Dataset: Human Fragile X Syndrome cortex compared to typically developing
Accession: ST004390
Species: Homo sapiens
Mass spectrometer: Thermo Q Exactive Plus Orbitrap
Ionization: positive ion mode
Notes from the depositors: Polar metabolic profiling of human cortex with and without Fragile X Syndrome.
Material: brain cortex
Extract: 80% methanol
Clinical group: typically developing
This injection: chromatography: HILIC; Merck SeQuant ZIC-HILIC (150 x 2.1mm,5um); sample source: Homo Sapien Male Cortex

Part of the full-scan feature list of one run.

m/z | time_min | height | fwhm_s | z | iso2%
393.297 | 3.32 | 1.0e5 | 7 | - | -
188.107 | 3.32 | 1.0e5 | 12 | - | -
153.139 | 3.32 | 9.9e4 | 23 | - | -
352.182 | 3.32 | 9.7e4 | 10 | - | -
159.075 | 3.32 | 9.5e4 | 16 | - | -
290.074 | 3.32 | 9.4e4 | 28 | - | -
87.100 | 3.32 | 7.6e4 | 16 | - | -
232.168 | 3.32 | 7.3e4 | 103 | - | -
180.015 | 3.32 | 6.8e4 | 20 | - | -
198.185 | 3.32 | 6.5e4 | 45 | - | -
140.082 | 3.32 | 6.3e4 | 35 | - | -
123.092 | 3.32 | 6.1e4 | 9 | - | -
108.081 | 3.32 | 5.9e4 | 46 | - | -
127.062 | 3.32 | 5.9e4 | 7 | - | -
128.144 | 3.32 | 5.8e4 | 14 | - | -
300.192 | 3.32 | 5.4e4 | 29 | - | -
209.107 | 3.32 | 5.3e4 | 6 | - | -
245.158 | 3.32 | 5.0e4 | 20 | - | -
120.089 | 3.32 | 5.0e4 | 14 | - | -
151.087 | 3.32 | 4.9e4 | 22 | - | -
129.066 | 3.32 | 4.8e4 | 48 | - | -
166.123 | 3.32 | 4.3e4 | 14 | - | -
205.064 | 3.34 | 2.8e5 | 45 | - | -
115.050 | 3.34 | 2.4e5 | 15 | - | -
213.138 | 3.34 | 1.2e5 | 17 | - | -
212.084 | 3.34 | 9.2e4 | 22 | - | -
222.116 | 3.34 | 5.7e4 | 16 | - | -
340.393 | 3.34 | 5.5e4 | 41 | - | -
148.037 | 3.34 | 5.4e4 | 12 | - | -
118.082 | 3.34 | 5.0e4 | 26 | - | -
152.082 | 3.34 | 3.9e4 | 9 | - | -
102.038 | 3.37 | 3.9e5 | 32 | - | -
160.097 | 3.37 | 9.2e4 | 101 | - | -
149.042 | 3.37 | 6.7e4 | 25 | - | -
236.073 | 3.37 | 5.5e4 | 17 | - | -
76.022 | 3.37 | 5.5e4 | 32 | - | -
229.235 | 3.37 | 5.3e4 | 22 | - | -
199.169 | 3.37 | 4.5e4 | 44 | - | -
159.014 | 3.37 | 4.3e4 | 9 | - | -
132.048 | 3.39 | 6.0e5 | 23 | - | -
105.954 | 3.39 | 2.5e5 | 19 | - | -
89.079 | 3.39 | 1.7e5 | 146 | - | -
236.095 | 3.39 | 1.3e5 | 29 | - | -
148.049 | 3.39 | 4.5e4 | 15 | - | -
206.117 | 3.39 | 4.1e4 | 9 | - | -
119.086 | 3.42 | 4.3e5 | 17 | - | -
232.027 | 3.42 | 1.9e5 | 17 | - | -
152.054 | 3.42 | 5.0e4 | 13 | - | -
190.053 | 3.42 | 4.9e4 | 16 | - | -
118.091 | 3.42 | 4.5e4 | 30 | - | -
223.108 | 3.44 | 1.8e5 | 43 | - | -
280.036 | 3.44 | 1.2e5 | 13 | - | -
212.103 | 3.44 | 1.1e5 | 32 | - | -
126.055 | 3.44 | 5.7e4 | 72 | - | -
209.102 | 3.44 | 4.8e4 | 12 | - | -
290.269 | 3.44 | 4.3e4 | 20 | - | -
214.053 | 3.44 | 4.1e4 | 28 | - | -
112.022 | 3.47 | 5.2e4 | 15 | - | -
101.116 | 3.47 | 4.6e4 | 49 | - | -
280.263 | 3.47 | 3.6e4 | 12 | - | -
210.113 | 3.49 | 4.8e4 | 29 | - | -
115.055 | 3.49 | 3.1e4 | 10 | - | -
114.092 | 3.51 | 6.7e5 | 17 | - | -
128.082 | 3.51 | 4.4e5 | 20 | - | -
159.113 | 3.51 | 2.9e5 | 88 | - | -
128.954 | 3.51 | 1.1e5 | 67 | - | -
352.182 | 3.51 | 7.2e4 | 26 | - | -
122.060 | 3.51 | 7.0e4 | 28 | - | -
934.510 | 3.51 | 4.9e4 | 13 | - | -
180.067 | 3.51 | 4.3e4 | 16 | - | -
225.196 | 3.51 | 4.0e4 | 12 | - | -
119.090 | 3.54 | 4.2e5 | 174 | - | -
103.956 | 3.54 | 4.2e5 | 6 | - | -
106.087 | 3.54 | 1.6e5 | 31 | - | -
200.038 | 3.54 | 1.2e5 | 36 | - | -
277.199 | 3.54 | 1.1e5 | 67 | - | -
120.056 | 3.54 | 1.0e5 | 12 | - | -
204.087 | 3.54 | 6.9e4 | 38 | - | -
204.123 | 3.54 | 6.0e4 | 41 | - | -
166.123 | 3.54 | 5.8e4 | 12 | - | -
155.107 | 3.54 | 5.6e4 | 33 | - | -
330.202 | 3.54 | 5.4e4 | 38 | - | -
216.123 | 3.54 | 4.5e4 | 10 | - | -
127.062 | 3.54 | 3.7e4 | 10 | - | -
92.037 | 3.56 | 4.9e5 | 196 | - | -
233.150 | 3.56 | 4.8e5 | 54 | - | -
281.149 | 3.56 | 8.3e4 | 75 | - | -
338.052 | 3.56 | 5.5e4 | 20 | - | -
303.145 | 3.56 | 5.5e4 | 31 | - | -
178.115 | 3.56 | 3.5e4 | 12 | - | -
134.081 | 3.59 | 2.2e5 | 23 | - | -
143.082 | 3.59 | 3.7e4 | 12 | - | -
187.144 | 3.59 | 3.4e4 | 15 | - | -
172.112 | 3.61 | 4.7e5 | 13 | - | -
191.085 | 3.61 | 9.8e4 | 26 | - | -
417.376 | 3.61 | 7.6e4 | 129 | - | -
143.090 | 3.61 | 5.8e4 | 29 | - | -
184.097 | 3.61 | 5.0e4 | 32 | - | -
231.251 | 3.61 | 4.4e4 | 15 | - | -
171.185 | 3.61 | 4.1e4 | 33 | - | -
221.074 | 3.61 | 3.9e4 | 17 | - | -
378.149 | 3.64 | 8.9e4 | 32 | - | -
154.061 | 3.66 | 3.6e5 | 26 | - | -
279.134 | 3.66 | 7.5e4 | 58 | - | -
221.041 | 3.66 | 5.3e4 | 28 | - | -
114.092 | 3.68 | 5.6e5 | 6 | - | -
120.045 | 3.68 | 7.3e4 | 35 | - | -
226.053 | 3.68 | 7.1e4 | 33 | - | -
195.076 | 3.68 | 5.9e4 | 36 | - | -
119.086 | 3.71 | 4.8e5 | 10 | - | -
72.081 | 3.71 | 3.9e5 | 84 | - | -
234.153 | 3.71 | 6.4e4 | 49 | - | -
79.022 | 3.71 | 4.5e4 | 23 | - | -
142.086 | 3.73 | 7.3e5 | 32 | - | -
216.157 | 3.73 | 3.9e5 | 6 | - | -
168.069 | 3.73 | 3.1e5 | 6 | - | -
558.561 | 3.73 | 3.0e5 | 12 | - | -
530.529 | 3.73 | 2.8e5 | 9 | 1 | -
133.076 | 3.73 | 1.9e5 | 7 | - | -
121.051 | 3.73 | 1.2e5 | 19 | - | -
264.268 | 3.73 | 1.0e5 | 16 | - | -
245.165 | 3.73 | 8.7e4 | 32 | - | -
221.096 | 3.73 | 8.4e4 | 49 | - | -
85.029 | 3.73 | 7.1e4 | 57 | - | -
215.094 | 3.73 | 6.1e4 | 67 | - | -
118.091 | 3.73 | 5.9e4 | 15 | - | -
314.269 | 3.73 | 5.4e4 | 23 | - | -
343.197 | 3.73 | 5.1e4 | 7 | - | -
298.274 | 3.73 | 4.6e4 | 15 | - | -
339.264 | 3.73 | 4.3e4 | 33 | - | -
123.092 | 3.73 | 3.9e4 | 19 | - | -
152.071 | 3.76 | 7.2e5 | 20 | 1 | -
377.145 | 3.76 | 4.6e5 | 30 | - | -
134.060 | 3.76 | 1.8e5 | 22 | - | -
284.197 | 3.76 | 1.8e5 | 84 | - | -
113.071 | 3.76 | 1.6e5 | 25 | - | -
286.103 | 3.76 | 1.3e5 | 28 | - | -
297.242 | 3.76 | 5.6e4 | 39 | - | -
257.149 | 3.76 | 4.2e4 | 28 | - | -
249.185 | 3.76 | 3.7e4 | 12 | - | -
134.071 | 3.76 | 3.5e4 | 10 | - | -
206.048 | 3.76 | 3.3e4 | 9 | - | -
146.027 | 3.78 | 4.3e5 | 42 | - | -
253.118 | 3.78 | 1.4e5 | 57 | - | -
326.207 | 3.78 | 1.3e5 | 64 | - | -
206.085 | 3.78 | 7.4e4 | 61 | - | -
102.055 | 3.78 | 7.4e4 | 117 | - | -
223.096 | 3.78 | 4.5e4 | 35 | - | -
320.160 | 3.78 | 4.4e4 | 19 | - | -
240.102 | 3.80 | 3.9e5 | 28 | 1 | -
230.158 | 3.80 | 2.8e5 | 70 | - | -
230.248 | 3.80 | 2.4e5 | 55 | - | -
283.103 | 3.80 | 1.9e5 | 26 | - | -
121.040 | 3.80 | 1.2e5 | 31 | - | -
415.101 | 3.80 | 3.8e4 | 16 | - | -
156.050 | 3.80 | 3.5e4 | 17 | - | -
124.039 | 3.83 | 2.4e5 | 32 | - | -
241.093 | 3.83 | 2.2e5 | 22 | - | -
399.127 | 3.83 | 1.1e5 | 28 | - | -
294.145 | 3.83 | 9.3e4 | 68 | - | -
194.048 | 3.83 | 9.0e4 | 36 | - | -
219.174 | 3.83 | 6.1e4 | 57 | - | -
206.067 | 3.83 | 3.6e4 | 12 | - | -
255.132 | 3.83 | 3.6e4 | 9 | - | -
103.956 | 3.85 | 6.5e5 | 4 | - | -
168.066 | 3.85 | 3.6e5 | 22 | 1 | -
278.038 | 3.85 | 2.2e5 | 10 | - | -
409.271 | 3.85 | 1.3e5 | 9 | - | -
224.067 | 3.85 | 8.2e4 | 20 | - | -
118.082 | 3.85 | 4.8e4 | 14 | - | -
253.216 | 3.85 | 4.4e4 | 48 | - | -
312.130 | 3.88 | 6.5e5 | 30 | 1 | -
150.055 | 3.88 | 4.4e5 | 22 | - | -
212.085 | 3.88 | 8.8e4 | 55 | - | -
215.103 | 3.88 | 4.0e4 | 12 | - | -
195.088 | 3.88 | 4.0e4 | 12 | - | -
242.175 | 3.88 | 3.9e4 | 12 | - | -
180.088 | 3.90 | 4.3e5 | 30 | - | -
156.998 | 3.90 | 1.2e5 | 20 | - | -
231.251 | 3.90 | 5.1e4 | 9 | - | -
274.274 | 3.90 | 3.5e4 | 16 | - | -
247.144 | 3.93 | 4.7e5 | 26 | 1 | -
273.070 | 3.93 | 1.6e5 | 33 | - | -
423.259 | 3.93 | 7.4e4 | 72 | - | -
120.066 | 3.93 | 6.4e4 | 25 | - | -
334.112 | 3.93 | 5.3e4 | 17 | - | -
311.121 | 3.93 | 5.3e4 | 17 | - | -
120.089 | 3.93 | 5.0e4 | 28 | - | -
252.049 | 3.93 | 5.0e4 | 14 | - | -
122.071 | 3.93 | 4.8e4 | 30 | - | -
88.022 | 3.95 | 5.7e5 | 113 | - | -
96.081 | 3.95 | 2.9e5 | 67 | - | -
289.139 | 3.95 | 2.4e5 | 39 | 1 | -
212.105 | 3.95 | 1.9e5 | 6 | - | -
276.084 | 3.95 | 8.5e4 | 22 | - | -
193.095 | 3.95 | 8.4e4 | 25 | - | -
172.043 | 3.95 | 6.7e4 | 42 | - | -
178.035 | 3.95 | 6.5e4 | 35 | - | -
342.169 | 3.95 | 6.2e4 | 30 | - | -
188.038 | 3.95 | 5.2e4 | 35 | - | -
